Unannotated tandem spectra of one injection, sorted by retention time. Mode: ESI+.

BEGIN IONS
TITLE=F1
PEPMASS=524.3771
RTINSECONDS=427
133.086 19
177.114 10
243.153 9
254.138 5
265.162 11
285.278 8
286.285 6
309.185 5
329.310 7
333.194 9
349.773 10
428.262 13
428.749 8
505.344 7
512.870 66
513.372 43
513.870 33
514.373 11
515.347 46
515.846 27
521.383 90
521.886 100
522.388 67
END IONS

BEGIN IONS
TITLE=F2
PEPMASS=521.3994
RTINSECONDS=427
102.071 7
133.085 23
155.100 6
177.113 9
221.141 8
232.129 9
254.142 6
285.273 6
327.763 5
349.765 6
377.211 11
406.247 6
414.761 7
415.267 12
417.230 5
504.357 5
505.363 5
509.999 5
512.871 100
513.374 60
513.876 26
514.375 7
514.868 6
515.349 59
515.849 16
516.355 6
END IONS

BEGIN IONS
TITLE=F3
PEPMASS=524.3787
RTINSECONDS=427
133.087 15
177.112 14
221.139 8
232.147 7
276.156 8
329.306 7
377.218 10
414.756 11
415.267 16
417.238 10
504.356 11
507.492 8
512.869 66
513.373 70
513.874 20
514.867 7
515.347 49
515.850 31
521.384 93
521.888 100
522.387 64
END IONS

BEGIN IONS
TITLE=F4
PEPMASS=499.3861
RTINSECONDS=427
117.093 4
133.087 20
177.112 6
209.117 4
243.163 4
286.223 4
286.291 4
308.238 4
329.297 5
342.187 5
349.767 4
352.276 4
372.184 4
372.293 4
377.214 9
384.238 12
395.230 6
443.302 4
482.337 10
490.858 100
491.361 62
491.860 28
492.359 7
492.867 7
493.334 40
493.835 6
496.408 5
497.360 7
END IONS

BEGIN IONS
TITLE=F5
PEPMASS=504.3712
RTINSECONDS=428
133.084 14
210.145 5
221.137 11
258.170 6
265.163 9
276.154 9
285.273 8
297.247 6
309.208 6
330.305 6
331.195 5
333.189 16
352.252 9
361.241 6
377.229 7
395.227 11
421.190 8
427.301 7
485.425 5
493.336 53
493.838 41
494.341 26
494.835 6
500.880 6
501.322 8
501.376 7
501.850 100
502.350 66
502.851 33
END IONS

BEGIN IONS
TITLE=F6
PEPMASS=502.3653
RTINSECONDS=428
144.078 11
177.114 14
178.113 13
261.111 9
285.280 12
298.180 6
306.265 7
315.232 8
333.181 9
350.782 7
377.209 9
384.231 12
392.749 18
395.225 15
395.729 16
421.193 20
439.199 9
482.384 9
490.856 62
491.359 93
491.861 29
492.361 14
493.333 61
493.839 48
494.344 10
499.371 96
499.434 7
499.871 100
500.261 9
500.373 24
END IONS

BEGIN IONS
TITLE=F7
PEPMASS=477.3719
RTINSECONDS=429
124.082 6
133.084 24
144.077 8
175.096 9
177.112 12
188.108 8
225.043 6
267.002 6
317.703 10
330.305 6
342.195 6
349.189 6
349.769 6
362.220 23
370.733 12
371.238 13
373.218 18
388.089 6
421.245 6
439.175 7
439.364 6
459.287 6
460.332 15
460.836 14
468.845 100
469.343 74
469.842 19
470.350 10
471.320 72
471.818 36
472.325 9
END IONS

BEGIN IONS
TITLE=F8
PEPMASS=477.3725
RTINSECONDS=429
102.068 7
103.076 6
133.088 9
134.085 3
155.070 4
177.110 8
218.099 4
243.152 4
285.274 5
286.210 4
308.224 4
320.177 4
327.762 7
329.302 7
330.189 3
333.188 4
351.202 4
362.221 13
370.730 15
371.233 5
373.214 7
373.718 6
377.207 4
419.228 5
443.291 5
460.327 14
468.843 100
469.347 42
469.726 4
469.844 11
471.320 40
471.824 27
472.325 9
END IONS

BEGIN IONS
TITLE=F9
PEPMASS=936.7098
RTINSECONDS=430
105.068 20
129.067 20
139.114 22
157.104 20
165.071 19
174.131 26
177.112 22
265.167 21
266.187 22
283.267 22
285.279 31
304.267 19
308.273 27
309.190 19
365.136 21
377.292 22
487.214 23
492.288 24
501.284 19
521.237 20
541.361 22
603.932 22
615.422 21
617.331 19
670.145 24
769.339 19
774.134 20
816.370 28
824.902 26
827.085 22
854.366 19
900.236 19
919.657 100
920.661 35
921.679 29
933.667 20
END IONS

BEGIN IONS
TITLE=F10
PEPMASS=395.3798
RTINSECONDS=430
95.088 26
97.103 23
102.045 24
106.076 27
109.099 36
115.055 50
119.086 36
131.087 37
133.101 58
141.112 61
144.089 23
145.101 93
157.101 48
159.118 100
182.108 23
185.135 25
187.148 41
189.165 24
193.176 28
195.131 40
199.028 53
201.166 32
202.168 23
207.212 25
213.161 37
215.179 24
227.178 41
241.190 44
255.211 28
275.271 36
283.242 46
289.286 32
302.297 42
308.142 35
315.303 33
379.302 24
END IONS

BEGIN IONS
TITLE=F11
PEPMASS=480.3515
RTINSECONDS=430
124.079 12
133.087 34
144.075 20
146.087 12
184.018 13
199.101 12
254.139 23
298.170 17
309.204 14
330.250 21
340.732 12
350.266 13
362.730 12
418.779 12
461.322 18
468.845 70
469.347 77
469.848 30
470.357 22
471.322 86
471.826 80
472.328 31
477.305 14
477.359 100
477.856 50
478.360 12
END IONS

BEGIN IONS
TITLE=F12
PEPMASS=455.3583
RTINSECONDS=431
113.133 7
124.081 6
133.083 8
141.115 13
151.107 6
177.113 8
199.122 9
239.142 6
245.228 8
265.167 6
276.154 6
285.272 17
340.209 10
340.705 9
348.724 6
349.219 8
351.199 10
351.701 7
427.293 8
434.089 6
437.323 6
438.321 11
439.314 9
446.676 6
446.829 100
447.331 70
447.761 6
447.840 19
449.307 60
449.810 32
450.312 7
END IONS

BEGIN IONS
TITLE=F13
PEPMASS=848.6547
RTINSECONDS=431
97.101 14
127.148 18
133.084 38
140.084 17
157.119 14
171.140 15
177.114 31
178.123 14
197.223 15
219.125 15
221.137 16
283.175 18
285.285 23
309.189 29
329.305 60
351.165 15
373.329 15
398.230 17
464.248 17
509.312 16
520.307 19
534.328 15
585.410 15
615.682 19
624.460 16
635.383 17
680.329 17
721.411 17
766.389 16
807.972 17
808.973 15
818.559 23
831.600 100
832.610 53
833.612 18
834.607 22
END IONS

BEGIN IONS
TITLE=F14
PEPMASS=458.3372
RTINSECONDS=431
133.086 15
177.113 8
232.125 10
281.225 6
285.271 8
308.723 8
333.178 6
340.216 8
340.710 7
351.194 19
375.200 8
377.207 7
381.374 6
426.313 6
438.314 9
439.354 9
443.357 7
446.831 26
447.141 7
447.329 21
447.833 13
448.334 22
448.823 6
449.308 100
449.808 43
450.308 13
455.337 21
455.844 8
456.356 7
END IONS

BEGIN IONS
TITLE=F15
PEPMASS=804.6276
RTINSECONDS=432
109.101 15
131.074 14
147.096 14
161.114 16
177.114 27
179.006 14
219.128 18
222.135 14
235.119 18
247.175 14
283.181 14
285.282 21
293.179 36
294.180 21
295.178 16
297.183 16
309.186 27
311.187 56
325.208 14
327.204 20
359.177 14
361.986 14
363.281 14
367.183 14
374.347 22
479.337 19
501.699 14
519.323 14
547.406 49
548.409 64
625.504 14
655.504 14
787.578 100
788.583 45
795.473 14
802.557 17
END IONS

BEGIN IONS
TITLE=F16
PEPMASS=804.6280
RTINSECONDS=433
117.092 14
133.087 26
137.141 6
177.111 34
197.222 7
221.136 8
241.251 8
285.275 10
286.280 5
293.179 32
294.179 10
309.187 10
311.189 49
312.191 10
315.178 5
329.198 19
329.309 21
353.216 10
397.245 9
435.365 5
441.270 8
485.292 5
547.403 46
548.406 31
549.404 9
566.433 6
566.622 5
591.350 5
592.353 7
593.460 5
743.540 5
787.578 100
788.580 29
789.583 7
790.587 7
802.506 4
END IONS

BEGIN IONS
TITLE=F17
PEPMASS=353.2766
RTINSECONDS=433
98.048 26
98.969 22
110.972 26
121.100 22
126.982 45
135.118 24
140.984 24
145.020 23
176.997 23
185.125 24
196.013 23
199.028 100
214.051 26
217.037 77
219.033 22
220.035 24
227.041 26
232.240 28
235.046 28
255.087 23
272.206 25
275.259 23
305.246 23
308.140 23
311.181 28
313.071 26
313.164 24
317.158 23
319.315 28
329.166 24
331.302 25
334.308 20
336.302 23
351.249 52
351.265 20
351.277 48
END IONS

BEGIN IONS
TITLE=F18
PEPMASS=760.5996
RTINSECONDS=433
89.060 16
117.088 9
128.150 8
133.090 19
139.072 9
159.097 8
160.132 8
175.099 8
177.113 24
209.051 8
229.124 9
241.255 14
260.051 10
265.165 24
283.260 8
285.279 21
309.198 9
329.303 23
341.232 8
353.210 12
397.226 8
417.365 8
425.210 8
436.186 8
441.276 9
483.347 10
484.348 8
547.343 11
655.505 8
680.578 8
699.537 12
743.548 100
744.558 42
745.560 12
749.939 10
757.943 10
END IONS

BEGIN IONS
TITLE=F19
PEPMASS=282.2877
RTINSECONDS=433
91.056 13
95.088 16
100.079 27
107.086 22
109.100 21
111.081 12
111.117 30
115.074 12
121.104 16
123.113 23
125.098 38
128.109 22
135.117 20
137.133 16
139.111 32
139.150 17
142.119 18
149.131 44
156.139 16
163.150 12
167.139 12
177.156 22
184.169 28
198.190 13
205.195 28
209.195 12
219.211 60
237.218 18
243.231 100
244.238 23
247.242 51
248.249 25
261.243 33
262.227 23
265.253 78
266.255 50
END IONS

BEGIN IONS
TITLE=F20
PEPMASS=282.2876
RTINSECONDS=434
95.086 17
97.101 10
107.085 10
108.088 12
114.093 16
121.102 16
122.096 10
123.119 15
125.096 27
125.133 26
128.107 14
132.089 10
135.116 25
139.150 11
142.122 21
143.103 10
149.136 14
163.115 10
163.148 27
165.166 11
170.152 14
177.160 16
187.166 11
212.208 10
213.990 11
221.223 10
225.214 11
243.231 100
244.234 24
245.233 13
247.240 47
261.243 20
262.232 14
265.258 54
266.255 15
280.239 27
END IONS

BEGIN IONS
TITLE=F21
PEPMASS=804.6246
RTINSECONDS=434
104.060 24
117.089 23
135.107 32
136.119 28
150.067 28
169.091 30
177.108 25
196.983 33
197.240 23
221.139 44
233.111 26
265.170 31
288.198 25
290.179 23
293.176 36
304.122 25
306.213 25
307.101 24
327.197 26
333.144 24
334.027 32
337.098 23
360.244 25
370.234 24
373.328 23
382.240 26
391.029 25
395.322 23
409.281 25
517.281 33
548.412 51
567.447 26
766.539 25
787.574 100
802.510 25
802.679 24
END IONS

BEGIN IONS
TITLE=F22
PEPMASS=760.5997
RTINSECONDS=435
89.067 35
105.070 32
109.103 36
117.069 31
117.094 32
133.087 69
161.082 32
171.116 32
177.112 42
201.115 33
227.105 32
238.095 32
273.142 32
285.275 40
295.238 33
295.918 43
309.189 38
329.182 32
329.301 43
353.219 71
365.133 43
366.224 33
375.282 33
380.221 32
397.232 51
445.248 40
449.303 71
485.346 33
515.261 32
523.317 32
616.308 33
632.305 32
743.546 100
744.553 93
745.578 35
747.528 36
END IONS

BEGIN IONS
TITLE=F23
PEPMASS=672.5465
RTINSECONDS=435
93.070 6
113.057 6
117.090 6
118.965 5
125.134 6
129.085 5
133.085 14
149.061 5
151.107 5
159.117 5
161.122 5
177.112 16
197.221 5
203.148 5
221.138 20
222.145 7
279.192 5
283.257 5
285.278 35
286.285 6
309.192 13
310.199 5
315.123 6
329.303 16
343.153 9
353.195 5
353.224 13
365.130 5
459.281 11
567.460 8
611.474 7
655.496 100
655.584 6
656.504 54
657.507 15
670.474 7
END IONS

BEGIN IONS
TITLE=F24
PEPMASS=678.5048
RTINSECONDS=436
116.953 4
141.093 3
151.077 3
195.115 3
211.123 3
211.149 3
239.160 4
242.933 3
259.114 3
259.136 4
267.161 3
279.096 4
311.198 3
321.197 3
323.271 4
337.103 57
338.105 11
343.166 4
364.259 3
365.137 100
365.204 3
366.139 28
367.149 4
452.456 3
454.005 3
465.791 4
500.416 3
548.872 3
572.420 3
594.668 3
650.601 3
657.505 3
658.522 3
674.527 9
675.535 9
676.540 4
END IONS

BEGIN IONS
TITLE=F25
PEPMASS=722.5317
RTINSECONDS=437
135.077 49
158.100 51
170.939 44
210.130 44
237.993 51
266.178 51
289.157 44
297.747 51
307.174 49
319.158 47
332.165 47
365.135 44
365.315 49
382.104 44
401.291 47
406.293 56
425.213 47
437.370 58
439.352 49
468.989 44
514.914 56
521.368 60
602.349 51
626.817 47
645.402 49
659.256 54
671.411 44
682.342 47
701.427 47
703.429 47
713.963 44
718.555 100
719.504 49
END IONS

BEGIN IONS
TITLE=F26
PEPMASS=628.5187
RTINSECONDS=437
92.060 4
99.046 5
107.087 4
133.086 7
147.108 4
177.113 11
177.164 4
198.227 4
221.138 11
222.144 5
224.059 5
230.142 5
239.145 4
263.234 4
285.276 20
309.188 7
311.093 4
311.202 4
327.196 6
328.201 5
329.310 10
355.077 5
381.257 4
415.251 18
416.255 6
417.357 5
443.253 5
479.397 8
523.423 6
567.447 7
588.323 4
589.004 5
611.473 100
612.474 33
613.479 12
614.472 7
END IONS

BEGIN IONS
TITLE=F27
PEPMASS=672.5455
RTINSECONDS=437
105.054 6
133.085 21
134.090 8
134.106 6
177.112 18
203.080 6
221.140 12
241.249 14
263.150 5
265.167 15
270.820 6
285.280 12
287.287 6
309.188 12
311.202 6
329.311 7
330.308 5
331.325 6
343.154 6
353.209 7
353.251 5
353.374 5
355.126 6
373.343 6
397.237 12
419.171 6
424.246 6
441.275 7
446.293 6
459.279 11
567.457 14
612.479 8
625.504 6
655.498 100
656.500 48
657.498 14
END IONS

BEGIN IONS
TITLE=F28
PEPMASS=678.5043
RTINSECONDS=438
95.018 4
140.895 5
150.062 6
164.117 4
180.119 4
184.069 4
225.081 3
253.195 3
281.093 4
282.959 4
284.265 3
285.971 4
317.246 4
332.981 4
337.104 55
338.107 20
339.119 6
346.116 4
360.173 4
365.136 100
366.141 19
367.143 8
369.686 4
392.178 4
401.327 4
413.321 3
453.332 3
459.282 4
502.237 3
550.830 3
621.349 4
633.992 3
674.548 4
675.426 4
675.527 5
676.388 4
END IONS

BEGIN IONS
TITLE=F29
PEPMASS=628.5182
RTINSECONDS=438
102.069 2
111.114 4
117.091 5
125.135 4
131.068 3
133.086 16
134.091 3
149.056 3
161.116 3
177.111 17
178.119 3
197.231 5
221.140 11
241.249 8
265.163 9
284.185 3
285.280 17
286.284 7
309.191 9
310.197 4
327.200 4
329.306 11
330.307 4
353.217 6
354.227 2
371.228 5
372.230 3
397.253 4
415.253 17
416.256 4
524.424 3
567.442 3
611.472 100
612.476 51
613.479 11
614.482 3
END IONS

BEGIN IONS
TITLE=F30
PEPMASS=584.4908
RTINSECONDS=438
97.102 3
117.089 2
125.134 2
127.148 2
133.086 16
161.113 4
177.112 22
178.119 2
197.224 6
205.145 3
221.138 11
241.254 7
265.165 7
283.170 3
284.185 3
285.278 14
286.280 3
309.191 5
327.203 3
329.305 10
330.304 3
347.310 3
353.213 4
367.359 2
371.228 26
372.232 5
373.328 6
403.237 2
417.359 2
435.375 2
479.387 3
523.425 2
567.446 100
568.450 34
569.454 11
570.450 3
END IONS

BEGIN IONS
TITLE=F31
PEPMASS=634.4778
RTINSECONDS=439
91.052 60
95.074 66
107.085 57
136.093 63
149.099 54
164.107 54
241.071 54
260.252 57
269.138 69
270.108 60
270.276 60
281.184 69
291.115 60
293.144 60
312.164 57
312.283 57
319.226 54
321.168 54
321.250 60
349.130 69
365.143 80
401.255 57
411.274 54
483.202 66
484.195 54
493.396 74
509.779 60
514.458 54
536.901 54
550.201 57
550.370 54
614.454 66
630.511 54
631.408 77
631.511 80
632.946 100
END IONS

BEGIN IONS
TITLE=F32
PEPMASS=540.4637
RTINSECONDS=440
111.118 2
127.149 2
133.087 11
177.112 16
195.215 3
197.226 3
221.141 6
239.146 4
241.250 4
265.162 4
281.178 3
283.175 4
285.279 17
286.278 3
309.191 3
327.200 20
328.204 2
329.303 14
330.320 3
331.314 2
373.330 3
435.367 3
479.399 5
480.391 2
523.420 100
524.421 37
525.424 7
526.428 3
END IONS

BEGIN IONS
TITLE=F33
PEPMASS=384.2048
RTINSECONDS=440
105.033 17
141.960 15
144.991 16
145.178 17
157.020 15
164.984 15
173.011 16
194.990 14
199.034 26
206.091 14
210.093 13
232.074 15
233.079 16
241.055 15
245.914 15
250.090 17
252.093 21
256.089 15
257.986 15
267.269 14
272.065 100
273.071 36
296.137 31
299.146 16
300.161 28
301.146 31
312.142 17
317.161 21
319.153 27
320.161 14
341.173 15
355.197 14
355.827 19
360.187 15
368.327 14
381.342 15
END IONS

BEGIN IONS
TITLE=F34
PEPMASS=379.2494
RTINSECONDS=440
105.032 5
129.035 3
131.004 3
174.995 2
176.064 7
177.073 4
178.075 5
203.073 13
204.079 24
205.082 7
232.077 49
233.078 7
233.144 2
250.086 100
251.087 26
252.089 3
268.089 3
317.171 4
END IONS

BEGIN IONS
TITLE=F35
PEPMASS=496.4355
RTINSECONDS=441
133.085 17
177.114 13
178.119 3
197.226 3
221.137 5
241.246 3
283.175 21
284.182 6
285.281 12
286.279 3
287.302 2
329.304 13
330.309 3
337.766 2
391.340 6
435.366 2
479.394 100
480.397 26
481.397 6
END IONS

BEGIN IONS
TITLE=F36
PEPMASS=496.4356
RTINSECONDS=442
127.146 3
133.085 20
177.112 14
178.114 2
197.225 4
221.139 4
241.253 2
283.175 24
284.180 3
285.278 10
286.282 3
329.305 5
391.340 3
435.366 2
479.394 100
480.395 34
481.398 7
END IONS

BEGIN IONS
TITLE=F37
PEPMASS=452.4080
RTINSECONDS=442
82.048 2
107.068 2
112.089 2
117.086 2
124.900 3
125.138 2
133.085 21
134.088 2
135.114 2
141.126 2
151.094 4
177.112 10
188.012 2
195.127 4
197.011 2
203.187 3
239.150 31
240.151 6
241.252 6
242.261 2
285.277 6
286.278 3
287.280 3
305.201 3
329.305 4
330.314 2
340.226 2
347.310 6
369.295 3
391.330 3
392.344 3
394.287 3
409.321 3
435.367 100
436.369 18
437.377 8
END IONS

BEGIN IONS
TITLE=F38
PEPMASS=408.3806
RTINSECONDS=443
97.101 2
98.973 2
109.101 3
114.134 2
115.974 2
127.148 2
133.086 12
141.112 2
151.095 2
177.113 10
179.112 2
183.077 2
195.122 32
196.128 6
197.212 2
223.206 2
225.192 2
227.146 2
245.154 2
263.231 2
268.209 2
285.013 2
285.278 10
286.284 3
299.185 2
347.313 4
365.144 4
367.189 3
391.341 100
392.345 29
393.243 2
393.351 3
394.361 2
END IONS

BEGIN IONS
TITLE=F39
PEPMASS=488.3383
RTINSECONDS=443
109.065 8
109.105 7
123.040 7
133.099 6
141.086 6
164.137 7
165.091 9
178.115 7
187.108 8
191.106 8
195.121 15
223.174 7
242.143 8
246.151 7
304.260 7
307.261 6
308.196 7
318.221 6
329.199 7
349.263 6
361.218 7
365.129 7
391.341 100
392.345 22
393.337 8
408.361 8
409.172 6
419.326 6
424.197 7
424.247 6
429.233 7
439.352 7
444.108 7
469.373 7
472.298 6
485.281 7
END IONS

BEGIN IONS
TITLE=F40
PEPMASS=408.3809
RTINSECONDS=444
107.070 4
133.085 17
134.088 2
137.132 2
141.166 2
151.096 5
155.176 4
159.109 2
167.093 2
177.110 9
195.123 44
196.125 6
197.142 4
197.224 2
241.271 2
285.193 2
285.278 4
296.116 3
329.298 2
330.305 2
365.143 2
391.280 2
391.341 100
392.229 3
392.344 25
393.346 9
END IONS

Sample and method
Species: Homo sapiens
MS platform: maXis
Material: skin swab
Title: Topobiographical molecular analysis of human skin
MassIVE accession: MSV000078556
